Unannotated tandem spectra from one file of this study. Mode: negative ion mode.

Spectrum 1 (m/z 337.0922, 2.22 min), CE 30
96.8574	9
119.0472	33
163.0372	100
191.0534	18
337.0913	14

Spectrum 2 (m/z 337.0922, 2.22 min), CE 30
96.8569	30
96.8636	27
119.0475	34
163.0375	100

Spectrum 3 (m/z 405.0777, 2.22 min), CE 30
119.0475	50
163.0372	100
185.0191	33
359.0714	87

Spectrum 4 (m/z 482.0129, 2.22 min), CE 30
72.8891	90
96.8576	100

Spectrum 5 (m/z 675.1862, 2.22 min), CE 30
72.4255	52
96.8604	100
163.0373	99

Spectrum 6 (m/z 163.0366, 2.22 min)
161.0419	6
163.0366	100

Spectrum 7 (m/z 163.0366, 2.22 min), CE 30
118.9893	7
119.0473	100
163.0370	17

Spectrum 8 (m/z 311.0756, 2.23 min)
311.0756	100

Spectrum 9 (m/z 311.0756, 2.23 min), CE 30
96.8620	22
119.0472	23
149.0421	100
163.0367	59

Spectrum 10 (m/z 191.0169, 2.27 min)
191.0170	19
191.0534	100

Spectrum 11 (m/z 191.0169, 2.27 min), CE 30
58.9567	6
59.0117	5
71.0116	7
85.0269	75
87.0059	26
87.9228	9
93.0319	22
96.8573	8
102.9460	100
109.0268	6
111.0057	32
111.0424	9
127.0368	18
146.8962	10
146.9354	20
162.8905	12
171.0271	5
173.0427	9

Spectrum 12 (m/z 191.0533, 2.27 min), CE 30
58.9568	3
85.0269	13
87.0059	4
87.9227	4
93.0317	4
96.8632	3
102.9459	40
111.0058	9
127.0373	3
146.8956	6
146.9357	10
162.8908	7
191.0535	100

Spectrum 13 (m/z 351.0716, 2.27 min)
191.0170	7
191.0534	36
192.0561	2
351.0722	100

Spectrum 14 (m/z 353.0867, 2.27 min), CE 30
191.0536	100

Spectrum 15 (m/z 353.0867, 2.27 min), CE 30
191.0535	100
353.0856	4

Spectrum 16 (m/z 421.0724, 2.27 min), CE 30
375.0674	100

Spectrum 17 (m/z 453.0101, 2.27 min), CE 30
96.8586	100
262.9627	33

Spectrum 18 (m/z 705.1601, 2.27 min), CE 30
72.4710	50
96.8581	100

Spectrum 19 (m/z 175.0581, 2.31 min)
175.0581	100

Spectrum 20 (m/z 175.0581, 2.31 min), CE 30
85.0633	41
113.0579	40
115.0372	98
118.9633	24
131.0681	10
146.9582	100
157.0475	9
175.0578	50

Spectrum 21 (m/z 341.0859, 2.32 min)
337.0916	100
338.0948	12
341.0860	19

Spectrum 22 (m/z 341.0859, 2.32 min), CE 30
135.0421	50
179.0322	100

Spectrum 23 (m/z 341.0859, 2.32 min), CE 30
72.5953	63
96.8581	100
195.0481	63

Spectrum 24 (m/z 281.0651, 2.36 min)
281.0654	100

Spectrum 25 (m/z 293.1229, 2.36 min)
163.0370	24
281.0654	90
282.0679	9
293.1232	100

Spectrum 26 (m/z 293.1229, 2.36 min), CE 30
59.0115	14
71.0114	12
85.0632	7
89.0218	10
96.8587	17
101.0220	7
131.0682	47
293.1223	100

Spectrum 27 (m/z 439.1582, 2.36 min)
281.0654	100
282.0679	10
439.1588	16

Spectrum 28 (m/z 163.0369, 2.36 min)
161.0423	4
163.0370	100

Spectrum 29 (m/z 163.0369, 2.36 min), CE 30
119.0474	100
163.0368	11

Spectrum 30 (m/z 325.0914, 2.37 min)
325.0914	100

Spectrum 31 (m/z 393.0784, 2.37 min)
393.0781	100

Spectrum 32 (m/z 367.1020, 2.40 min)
367.1023	100

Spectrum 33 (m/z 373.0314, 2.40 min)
373.0314	100

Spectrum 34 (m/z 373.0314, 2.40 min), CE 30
337.0519	100

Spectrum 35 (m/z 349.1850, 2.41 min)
349.1850	100

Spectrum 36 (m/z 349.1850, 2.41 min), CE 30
71.0114	100
349.1835	83

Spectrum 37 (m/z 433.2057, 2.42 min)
433.2060	100

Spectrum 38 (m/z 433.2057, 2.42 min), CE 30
72.7220	82
96.8593	100

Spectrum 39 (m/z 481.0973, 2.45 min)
481.0971	100

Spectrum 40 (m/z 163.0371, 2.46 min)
161.0426	1
163.0374	100

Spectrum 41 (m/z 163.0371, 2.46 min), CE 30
119.0475	100
163.0370	13

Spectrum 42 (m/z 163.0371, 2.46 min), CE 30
118.9896	9
119.0473	100
142.9898	6
163.0373	19

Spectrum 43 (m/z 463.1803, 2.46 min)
463.1810	100

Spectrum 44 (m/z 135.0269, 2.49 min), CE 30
75.0061	80
96.8589	100

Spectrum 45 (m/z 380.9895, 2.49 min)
135.0271	10
281.0658	100
282.0682	13
349.0523	4

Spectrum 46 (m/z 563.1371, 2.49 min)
135.0271	100
303.0469	8
379.9818	22
380.9895	38
381.9916	7
563.1379	34

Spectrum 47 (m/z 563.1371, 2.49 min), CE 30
72.9767	100
96.8567	91
135.0271	97

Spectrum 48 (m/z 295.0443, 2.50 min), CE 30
96.8571	17
133.0267	100
177.0153	26

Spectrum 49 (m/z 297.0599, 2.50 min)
295.0447	63
297.0602	100

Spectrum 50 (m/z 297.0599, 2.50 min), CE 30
72.9893	5
75.0062	10
96.8611	5
135.0270	100
179.0316	4

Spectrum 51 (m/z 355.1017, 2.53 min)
355.1020	100
